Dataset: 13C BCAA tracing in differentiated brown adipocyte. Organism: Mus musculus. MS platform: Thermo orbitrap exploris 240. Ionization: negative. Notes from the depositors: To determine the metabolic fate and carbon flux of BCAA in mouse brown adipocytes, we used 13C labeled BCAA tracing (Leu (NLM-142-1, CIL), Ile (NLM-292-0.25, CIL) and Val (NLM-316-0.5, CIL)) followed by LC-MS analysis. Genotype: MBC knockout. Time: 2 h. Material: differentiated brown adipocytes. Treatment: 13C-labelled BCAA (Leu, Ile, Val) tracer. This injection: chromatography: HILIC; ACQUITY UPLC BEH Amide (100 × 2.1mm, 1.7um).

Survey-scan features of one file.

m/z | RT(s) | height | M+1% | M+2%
208.9850 | 339 | 3.4e5 | - | -
116.9286 | 339 | 2.4e5 | - | -
323.0793 | 339 | 2.3e5 | - | -
217.0830 | 339 | 2.0e5 | - | -
179.0507 | 339 | 1.8e5 | - | -
199.9694 | 339 | 1.6e5 | - | -
144.0383 | 339 | 1.4e5 | - | -
409.0658 | 339 | 1.3e5 | - | -
103.0037 | 339 | 1.0e5 | - | -
116.9345 | 339 | 9.7e4 | - | -
181.9660 | 339 | 9.6e4 | - | -
361.1262 | 339 | 9.1e4 | - | -
316.1710 | 339 | 8.2e4 | - | -
288.0136 | 339 | 6.4e4 | - | -
131.0350 | 339 | 8.5e5 | - | -
155.0018 | 339 | 8.0e5 | - | -
326.1094 | 339 | 6.5e5 | 19 | 64
203.0915 | 339 | 6.3e5 | - | -
117.0194 | 339 | 6.1e5 | 13 | -
279.0777 | 339 | 4.4e5 | - | -
300.1487 | 339 | 4.3e5 | - | -
315.0935 | 339 | 4.0e5 | - | -
296.1352 | 339 | 3.9e5 | - | -
338.0561 | 339 | 3.7e5 | - | -
261.0551 | 339 | 3.6e5 | 18 | -
399.0961 | 339 | 3.5e5 | - | -
316.1304 | 339 | 3.3e5 | - | -
442.1329 | 339 | 3.3e5 | - | -
278.0437 | 339 | 3.2e5 | - | -
285.0829 | 339 | 3.0e5 | - | -
123.9021 | 339 | 2.9e5 | - | -
263.1001 | 339 | 2.3e5 | - | -
405.1041 | 339 | 2.3e5 | - | -
123.0927 | 339 | 2.1e5 | - | -
215.0253 | 339 | 2.0e5 | - | -
225.0153 | 339 | 1.8e5 | - | -
114.9363 | 339 | 1.7e5 | - | -
382.1114 | 339 | 1.3e5 | - | -
74.0247 | 339 | 1.2e5 | - | -
458.1070 | 339 | 1.2e5 | - | -
